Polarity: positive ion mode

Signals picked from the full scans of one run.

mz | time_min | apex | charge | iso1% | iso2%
504.448 | 14.76 | 5.5e1 | - | - | -
598.517 | 14.76 | 3.8e1 | - | - | -
450.398 | 14.77 | 5.6e1 | - | - | -
507.456 | 14.77 | 4.8e1 | - | - | -
571.462 | 14.77 | 4.6e1 | - | - | -
546.494 | 14.77 | 4.1e1 | - | - | -
716.542 | 14.77 | 3.2e1 | - | - | -
503.420 | 14.78 | 5.4e1 | - | - | -
401.290 | 14.78 | 4.5e1 | - | - | -
606.577 | 14.78 | 4.4e1 | - | - | -
427.392 | 14.78 | 4.2e1 | - | - | -
555.435 | 14.78 | 3.6e1 | - | - | -
600.487 | 14.79 | 6.1e1 | - | - | -
524.493 | 14.79 | 5.1e1 | - | - | -
422.361 | 14.79 | 4.4e1 | - | - | -
618.589 | 14.79 | 4.1e1 | - | - | -
559.485 | 14.79 | 3.7e1 | - | - | -
456.449 | 14.79 | 3.4e1 | - | - | -
492.452 | 14.80 | 8.5e1 | - | - | -
151.952 | 14.80 | 5.4e1 | - | - | -
456.439 | 14.80 | 5.1e1 | - | - | -
501.412 | 14.80 | 4.7e1 | - | - | -
511.391 | 14.80 | 4.4e1 | - | - | -
544.474 | 14.80 | 3.7e1 | - | - | -
790.590 | 14.80 | 3.7e1 | - | - | -
142.991 | 14.80 | 3.7e1 | - | - | -
659.509 | 14.80 | 3.7e1 | - | - | -
554.549 | 14.80 | 3.2e1 | - | - | -
476.419 | 14.81 | 7.0e1 | - | - | -
540.442 | 14.81 | 6.4e1 | - | - | -
580.563 | 14.81 | 5.7e1 | - | - | -
443.331 | 14.81 | 5.5e1 | - | - | -
493.439 | 14.81 | 5.3e1 | - | - | -
463.390 | 14.81 | 4.8e1 | - | - | -
585.477 | 14.81 | 4.5e1 | - | - | -
174.959 | 14.81 | 4.3e1 | - | - | -
584.486 | 14.81 | 5.8e1 | - | - | -
746.559 | 14.81 | 5.7e1 | 1 | 61 | -
536.510 | 14.81 | 5.3e1 | - | - | -
335.272 | 14.81 | 4.9e1 | - | - | -
467.434 | 14.81 | 4.6e1 | - | - | -
153.951 | 14.81 | 3.6e1 | - | - | -
464.410 | 14.82 | 7.1e1 | - | - | -
421.343 | 14.82 | 6.7e1 | - | - | -
517.442 | 14.82 | 6.4e1 | - | - | -
498.400 | 14.82 | 6.0e1 | - | - | -
449.375 | 14.82 | 5.1e1 | - | - | -
541.441 | 14.82 | 4.5e1 | - | - | -
433.341 | 14.82 | 4.4e1 | - | - | -
425.374 | 14.82 | 4.1e1 | - | - | -
592.565 | 14.82 | 3.7e1 | - | - | -
558.475 | 14.82 | 3.4e1 | - | - | -
408.357 | 14.83 | 5.7e1 | - | - | -
438.388 | 14.84 | 7.7e1 | - | - | -
424.366 | 14.84 | 7.0e1 | - | - | -
505.447 | 14.84 | 6.5e1 | - | - | -
487.382 | 14.84 | 5.5e1 | - | - | -
594.585 | 14.84 | 4.5e1 | - | - | -
407.335 | 14.84 | 4.1e1 | - | - | -
512.416 | 14.85 | 6.6e1 | - | - | -
509.471 | 14.85 | 5.9e1 | - | - | -
521.471 | 14.85 | 5.3e1 | - | - | -
560.508 | 14.85 | 5.1e1 | - | - | -
566.551 | 14.85 | 5.0e1 | - | - | -
470.458 | 14.85 | 4.8e1 | - | - | -
411.353 | 14.85 | 4.4e1 | - | - | -
514.430 | 14.85 | 4.3e1 | - | - | -
596.604 | 14.85 | 4.1e1 | - | - | -
565.534 | 14.85 | 3.8e1 | - | - | -
716.550 | 14.85 | 3.7e1 | - | - | -
394.335 | 14.85 | 3.1e1 | - | - | -
465.402 | 14.86 | 7.8e1 | - | - | -
530.452 | 14.86 | 7.4e1 | - | - | -
463.400 | 14.86 | 6.0e1 | - | - | -
366.314 | 14.86 | 5.8e1 | - | - | -
549.493 | 14.86 | 5.4e1 | - | - | -
447.362 | 14.86 | 5.3e1 | - | - | -
591.541 | 14.86 | 3.3e1 | - | - | -
505.441 | 14.87 | 5.8e1 | - | - | -
585.487 | 14.87 | 4.1e1 | - | - | -
391.286 | 14.87 | 3.3e1 | - | - | -
423.352 | 14.87 | 6.1e1 | - | - | -
408.361 | 14.87 | 4.9e1 | - | - | -
604.567 | 14.87 | 4.6e1 | - | - | -
552.548 | 14.87 | 4.5e1 | - | - | -
455.437 | 14.87 | 4.1e1 | - | - | -
165.988 | 14.87 | 4.0e1 | - | - | -
541.439 | 14.87 | 4.0e1 | - | - | -
537.501 | 14.87 | 4.0e1 | - | - | -
470.467 | 14.87 | 3.9e1 | - | - | -
483.474 | 14.87 | 3.5e1 | - | - | -
454.399 | 14.88 | 1.1e2 | - | - | -
452.404 | 14.88 | 1.0e2 | - | - | -
489.403 | 14.88 | 7.5e1 | - | - | -
421.351 | 14.88 | 7.0e1 | - | - | -
469.443 | 14.88 | 5.7e1 | - | - | -
501.404 | 14.88 | 5.2e1 | - | - | -
601.490 | 14.88 | 4.7e1 | - | - | -
448.382 | 14.88 | 3.4e1 | - | - | -
536.502 | 14.89 | 5.6e1 | - | - | -
548.500 | 14.90 | 7.8e1 | - | - | -
516.441 | 14.90 | 5.6e1 | - | - | -
746.554 | 14.90 | 5.5e1 | - | - | -
550.511 | 14.90 | 5.5e1 | - | - | -
547.485 | 14.90 | 5.1e1 | - | - | -
599.499 | 14.90 | 4.7e1 | - | - | -
149.022 | 14.90 | 4.5e1 | - | - | -
486.386 | 14.90 | 3.8e1 | - | - | -
431.336 | 14.90 | 3.6e1 | - | - | -
471.353 | 14.90 | 3.5e1 | - | - | -
468.426 | 14.91 | 1.2e2 | - | - | -
492.445 | 14.91 | 8.8e1 | - | - | -
438.384 | 14.91 | 7.6e1 | - | - | -
493.444 | 14.91 | 6.5e1 | - | - | -
527.435 | 14.91 | 6.5e1 | - | - | -
586.453 | 14.91 | 5.1e1 | - | - | -
557.462 | 14.92 | 5.3e1 | - | - | -
451.392 | 14.92 | 6.0e1 | - | - | -
461.382 | 14.92 | 5.4e1 | - | - | -
514.419 | 14.92 | 4.3e1 | - | - | -
411.362 | 14.92 | 4.1e1 | - | - | -
553.439 | 14.92 | 3.8e1 | - | - | -
457.354 | 14.92 | 3.1e1 | - | - | -
538.523 | 14.93 | 5.2e1 | 1 | 54 | -
648.618 | 14.93 | 4.1e1 | - | - | -
536.493 | 14.94 | 7.1e1 | - | - | -
592.555 | 14.94 | 6.0e1 | - | - | -
450.395 | 14.94 | 5.7e1 | - | - | -
554.444 | 14.94 | 4.3e1 | - | - | -
434.358 | 14.94 | 3.8e1 | - | - | -
508.475 | 14.95 | 7.2e1 | - | - | -
507.453 | 14.95 | 6.4e1 | - | - | -
594.576 | 14.95 | 5.1e1 | - | - | -
435.359 | 14.95 | 5.0e1 | - | - | -
659.519 | 14.95 | 4.6e1 | - | - | -
622.617 | 14.95 | 4.5e1 | - | - | -
284.288 | 14.95 | 3.6e1 | - | - | -
424.367 | 14.96 | 6.7e1 | - | - | -
535.480 | 14.96 | 6.3e1 | - | - | -
545.466 | 14.96 | 6.1e1 | - | - | -
515.431 | 14.96 | 5.9e1 | - | - | -
407.329 | 14.96 | 3.6e1 | - | - | -
589.544 | 14.96 | 3.5e1 | - | - | -
613.506 | 14.96 | 3.3e1 | - | - | -
460.376 | 14.96 | 3.1e1 | - | - | -
572.455 | 14.97 | 9.5e1 | - | - | -
454.368 | 14.97 | 6.8e1 | - | - | -
562.513 | 14.97 | 6.7e1 | - | - | -
505.436 | 14.97 | 6.4e1 | - | - | -
586.494 | 14.97 | 6.3e1 | - | - | -
608.596 | 14.97 | 6.0e1 | - | - | -
543.440 | 14.97 | 5.3e1 | - | - | -
142.992 | 14.97 | 4.2e1 | - | - | -
470.465 | 14.97 | 4.2e1 | - | - | -
484.484 | 14.97 | 3.5e1 | - | - | -
596.503 | 14.97 | 3.3e1 | - | - | -
223.989 | 14.98 | 7.5e1 | - | - | -
495.463 | 14.98 | 7.3e1 | - | - | -
464.417 | 14.98 | 6.8e1 | - | - | -
552.534 | 14.98 | 6.1e1 | - | - | -
366.321 | 14.98 | 5.7e1 | - | - | -
537.493 | 14.98 | 5.6e1 | - | - | -
588.532 | 14.98 | 5.5e1 | - | - | -
525.504 | 14.98 | 3.4e1 | - | - | -
377.313 | 14.98 | 3.3e1 | - | - | -
476.411 | 14.98 | 9.7e1 | - | - | -
479.423 | 14.98 | 7.8e1 | - | - | -
584.476 | 14.98 | 6.2e1 | - | - | -
574.516 | 14.98 | 6.0e1 | - | - | -
473.369 | 14.98 | 5.9e1 | - | - | -
457.347 | 14.98 | 5.2e1 | - | - | -
433.350 | 14.98 | 5.2e1 | - | - | -
620.599 | 14.98 | 5.0e1 | - | - | -
540.540 | 14.98 | 4.8e1 | - | - | -
245.877 | 14.98 | 4.7e1 | - | - | -
577.544 | 14.98 | 4.3e1 | - | - | -
141.922 | 14.98 | 3.2e1 | - | - | -
453.406 | 14.99 | 6.7e1 | - | - | -
396.336 | 14.99 | 6.4e1 | - | - | -
602.543 | 14.99 | 5.3e1 | - | - | -
444.341 | 14.99 | 3.5e1 | - | - | -
530.458 | 15.00 | 1.1e2 | - | - | -
510.490 | 15.00 | 9.0e1 | - | - | -
481.446 | 15.00 | 6.8e1 | - | - | -
433.343 | 15.00 | 6.4e1 | - | - | -
527.424 | 15.00 | 6.2e1 | - | - | -
435.363 | 15.00 | 5.7e1 | - | - | -
115.964 | 15.00 | 5.5e1 | - | - | -
429.310 | 15.00 | 4.6e1 | - | - | -
394.342 | 15.00 | 4.2e1 | - | - | -
603.543 | 15.00 | 3.8e1 | - | - | -
703.532 | 15.00 | 3.5e1 | - | - | -
526.527 | 15.00 | 3.1e1 | - | - | -
410.349 | 15.01 | 7.9e1 | - | - | -
401.284 | 15.01 | 5.9e1 | - | - | -
590.553 | 15.01 | 5.5e1 | - | - | -
425.375 | 15.01 | 4.6e1 | - | - | -
497.481 | 15.01 | 3.9e1 | - | - | -
716.558 | 15.01 | 3.8e1 | - | - | -
153.951 | 15.01 | 3.2e1 | - | - | -
545.457 | 15.02 | 6.9e1 | - | - | -
516.446 | 15.02 | 6.1e1 | - | - | -
575.514 | 15.02 | 4.7e1 | - | - | -
474.390 | 15.02 | 4.4e1 | - | - | -
583.479 | 15.02 | 4.3e1 | - | - | -
426.402 | 15.02 | 3.8e1 | - | - | -
468.446 | 15.03 | 9.1e1 | - | - | -
501.403 | 15.03 | 6.6e1 | - | - | -
499.396 | 15.03 | 6.5e1 | - | - | -
566.553 | 15.03 | 6.4e1 | - | - | -
447.364 | 15.03 | 6.1e1 | - | - | -
511.401 | 15.03 | 4.9e1 | - | - | -
486.394 | 15.03 | 3.9e1 | - | - | -
494.458 | 15.03 | 1.2e2 | - | - | -
438.389 | 15.03 | 8.2e1 | - | - | -
536.503 | 15.03 | 7.7e1 | - | - | -
594.587 | 15.03 | 5.8e1 | - | - | -
525.415 | 15.03 | 4.8e1 | - | - | -
619.459 | 15.03 | 3.8e1 | - | - | -
448.372 | 15.03 | 3.8e1 | - | - | -
174.955 | 15.03 | 3.3e1 | - | - | -
452.403 | 15.04 | 9.8e1 | - | - | -
464.413 | 15.04 | 7.7e1 | - | - | -
615.506 | 15.04 | 7.0e1 | - | - | -
156.993 | 15.04 | 3.6e1 | - | - | -
291.247 | 15.04 | 3.1e1 | - | - | -
548.505 | 15.05 | 1.0e2 | - | - | -
366.315 | 15.05 | 6.4e1 | - | - | -
380.329 | 15.05 | 5.7e1 | - | - | -
434.349 | 15.05 | 4.1e1 | - | - | -
391.280 | 15.05 | 3.6e1 | - | - | -
702.535 | 15.06 | 8.4e1 | - | - | -
379.304 | 15.06 | 5.5e1 | - | - | -
153.952 | 15.06 | 4.3e1 | - | - | -
391.291 | 15.06 | 3.9e1 | - | - | -
146.980 | 15.06 | 3.6e1 | - | - | -
482.399 | 15.07 | 7.8e1 | - | - | -
616.476 | 15.07 | 6.3e1 | - | - | -
618.580 | 15.07 | 5.7e1 | 1 | 64 | -
582.487 | 15.07 | 3.9e1 | - | - | -
256.913 | 15.07 | 3.6e1 | - | - | -
637.262 | 15.07 | 3.2e1 | - | - | -
600.497 | 15.08 | 8.5e1 | - | - | -
578.545 | 15.08 | 8.1e1 | - | - | -
495.458 | 15.08 | 7.8e1 | - | - | -
563.514 | 15.08 | 6.8e1 | - | - | -
512.508 | 15.08 | 6.2e1 | - | - | -
523.487 | 15.08 | 6.0e1 | - | - | -
245.878 | 15.08 | 4.7e1 | - | - | -
606.576 | 15.09 | 6.6e1 | - | - | -
628.521 | 15.09 | 6.3e1 | - | - | -
554.437 | 15.09 | 5.6e1 | - | - | -
498.491 | 15.09 | 5.5e1 | - | - | -
151.951 | 15.09 | 4.9e1 | - | - | -
646.607 | 15.09 | 4.9e1 | - | - | -
624.277 | 15.09 | 4.9e1 | - | - | -
420.349 | 15.09 | 4.8e1 | - | - | -
643.255 | 15.09 | 4.2e1 | - | - | -
630.588 | 15.09 | 4.1e1 | - | - | -
653.250 | 15.09 | 3.1e1 | - | - | -
454.396 | 15.09 | 1.4e2 | - | - | -
422.360 | 15.09 | 5.5e1 | - | - | -
593.580 | 15.09 | 5.1e1 | - | - | -
397.341 | 15.09 | 4.2e1 | - | - | -
641.545 | 15.09 | 3.9e1 | - | - | -
532.481 | 15.10 | 1.1e2 | - | - | -
572.445 | 15.10 | 1.0e2 | - | - | -
550.518 | 15.10 | 8.3e1 | - | - | -
456.442 | 15.10 | 5.8e1 | - | - | -
470.467 | 15.10 | 5.6e1 | - | - | -
605.554 | 15.10 | 5.5e1 | - | - | -
502.429 | 15.10 | 5.5e1 | - | - | -
659.508 | 15.10 | 4.9e1 | - | - | -
354.299 | 15.10 | 4.8e1 | - | - | -
442.430 | 15.10 | 4.0e1 | - | - | -
526.433 | 15.11 | 1.3e2 | - | - | -
556.455 | 15.11 | 9.1e1 | - | - | -
424.363 | 15.11 | 8.5e1 | - | - | -
538.523 | 15.11 | 7.7e1 | - | - | -
632.590 | 15.11 | 6.4e1 | - | - | -
558.492 | 15.11 | 5.8e1 | - | - | -
590.556 | 15.11 | 5.8e1 | - | - | -
515.424 | 15.11 | 5.7e1 | - | - | -
174.960 | 15.11 | 4.4e1 | - | - | -
621.614 | 15.11 | 3.6e1 | - | - | -
484.383 | 15.12 | 1.4e2 | - | - | -
243.883 | 15.12 | 1.3e2 | - | - | -
493.448 | 15.12 | 8.9e1 | - | - | -
535.493 | 15.12 | 7.9e1 | - | - | -
473.368 | 15.12 | 6.8e1 | - | - | -
594.583 | 15.12 | 5.5e1 | - | - | -
270.278 | 15.12 | 5.0e1 | - | - | -
286.905 | 15.12 | 4.9e1 | - | - | -
494.807 | 15.12 | 4.8e1 | - | - | -
146.983 | 15.12 | 4.0e1 | - | - | -
660.636 | 15.12 | 3.9e1 | - | - | -
607.591 | 15.12 | 3.6e1 | - | - | -
284.910 | 15.13 | 8.1e1 | - | - | -
453.782 | 15.13 | 5.0e1 | - | - | -
524.499 | 15.14 | 8.1e1 | - | - | -
523.495 | 15.14 | 7.8e1 | - | - | -
578.555 | 15.14 | 7.2e1 | - | - | -
587.499 | 15.14 | 7.0e1 | - | - | -
555.459 | 15.14 | 7.0e1 | - | - | -
583.480 | 15.14 | 6.7e1 | - | - | -
488.395 | 15.14 | 6.2e1 | - | - | -
643.246 | 15.14 | 4.3e1 | - | - | -
291.253 | 15.14 | 3.7e1 | - | - | -
466.427 | 15.14 | 1.2e2 | - | - | -
574.504 | 15.14 | 7.8e1 | - | - | -
543.450 | 15.14 | 7.6e1 | - | - | -
585.480 | 15.14 | 6.8e1 | - | - | -
584.481 | 15.14 | 6.8e1 | - | - | -
486.387 | 15.14 | 5.0e1 | - | - | -
357.256 | 15.14 | 4.6e1 | - | - | -
660.503 | 15.14 | 4.2e1 | - | - | -
649.619 | 15.14 | 4.0e1 | - | - | -
117.959 | 15.14 | 3.5e1 | - | - | -
622.504 | 15.14 | 3.2e1 | - | - | -
182.961 | 15.15 | 1.3e2 | - | - | -
440.359 | 15.15 | 1.1e2 | - | - | -
562.512 | 15.15 | 8.7e1 | - | - | -
540.535 | 15.15 | 6.0e1 | - | - | -
498.503 | 15.15 | 4.7e1 | - | - | -
678.224 | 15.15 | 4.7e1 | - | - | -
283.276 | 15.15 | 3.6e1 | - | - | -
308.290 | 15.15 | 3.2e1 | - | - | -
676.663 | 15.15 | 3.1e1 | - | - | -
512.410 | 15.16 | 8.9e1 | - | - | -
566.543 | 15.16 | 7.6e1 | - | - | -
509.478 | 15.16 | 7.3e1 | - | - | -
484.480 | 15.16 | 5.9e1 | - | - | -
380.321 | 15.16 | 5.2e1 | - | - | -
460.378 | 15.16 | 4.6e1 | - | - | -
101.010 | 15.16 | 4.4e1 | - | - | -
492.449 | 15.17 | 1.3e2 | - | - | -
445.337 | 15.17 | 1.1e2 | - | - | -
578.544 | 15.17 | 8.7e1 | - | - | -
115.966 | 15.17 | 8.5e1 | - | - | -
461.378 | 15.17 | 8.2e1 | - | - | -
481.441 | 15.17 | 7.6e1 | - | - | -
606.582 | 15.17 | 7.6e1 | - | - | -
409.353 | 15.17 | 7.0e1 | - | - | -
145.955 | 15.17 | 5.8e1 | - | - | -
512.514 | 15.17 | 4.9e1 | - | - | -
427.385 | 15.17 | 4.9e1 | - | - | -
804.607 | 15.17 | 3.7e1 | - | - | -
458.359 | 15.17 | 3.4e1 | - | - | -
117.963 | 15.17 | 3.2e1 | - | - | -
535.484 | 15.18 | 9.4e1 | - | - | -
447.357 | 15.18 | 8.4e1 | - | - | -
498.396 | 15.18 | 7.1e1 | - | - | -
335.270 | 15.18 | 6.8e1 | - | - | -
433.350 | 15.18 | 6.5e1 | - | - | -
540.434 | 15.18 | 6.0e1 | - | - | -
450.393 | 15.18 | 5.9e1 | - | - | -
553.447 | 15.18 | 5.3e1 | - | - | -
431.332 | 15.18 | 4.9e1 | - | - | -
146.978 | 15.18 | 4.4e1 | - | - | -
643.506 | 15.18 | 4.1e1 | - | - | -
699.604 | 15.18 | 3.7e1 | - | - | -
451.386 | 15.19 | 8.2e1 | - | - | -
396.336 | 15.19 | 8.0e1 | - | - | -
560.507 | 15.19 | 7.7e1 | - | - | -
591.530 | 15.19 | 6.6e1 | - | - | -
551.519 | 15.19 | 6.0e1 | - | - | -
474.390 | 15.19 | 5.3e1 | - | - | -
703.533 | 15.19 | 4.9e1 | - | - | -
174.958 | 15.19 | 4.2e1 | - | - | -
462.390 | 15.20 | 7.4e1 | - | - | -
746.569 | 15.20 | 6.4e1 | - | - | -
457.341 | 15.20 | 4.8e1 | - | - | -
672.632 | 15.20 | 3.8e1 | - | - | -
468.433 | 15.20 | 1.6e2 | - | - | -
614.499 | 15.20 | 1.4e2 | - | - | -
592.566 | 15.20 | 9.9e1 | - | - | -
503.423 | 15.20 | 9.7e1 | - | - | -
490.426 | 15.20 | 9.4e1 | - | - | -
391.291 | 15.20 | 5.8e1 | - | - | -
434.361 | 15.20 | 4.6e1 | - | - | -
270.274 | 15.20 | 4.6e1 | - | - | -
496.469 | 15.21 | 1.6e2 | - | - | -
530.454 | 15.21 | 1.3e2 | - | - | -
112.518 | 15.21 | 1.1e2 | - | - | -
491.426 | 15.21 | 1.0e2 | - | - | -
501.408 | 15.21 | 8.8e1 | - | - | -
433.344 | 15.21 | 6.9e1 | - | - | -
165.990 | 15.21 | 6.6e1 | - | - | -
684.575 | 15.21 | 5.1e1 | - | - | -
567.552 | 15.21 | 5.0e1 | - | - | -
149.023 | 15.21 | 4.5e1 | - | - | -
646.622 | 15.21 | 4.4e1 | - | - | -
313.242 | 15.21 | 4.0e1 | - | - | -
539.416 | 15.21 | 3.7e1 | - | - | -
117.960 | 15.21 | 3.6e1 | - | - | -
139.928 | 15.21 | 3.2e1 | - | - | -
586.486 | 15.22 | 9.8e1 | - | - | -
459.348 | 15.22 | 8.5e1 | - | - | -
498.496 | 15.22 | 6.1e1 | - | - | -
379.300 | 15.22 | 5.5e1 | - | - | -
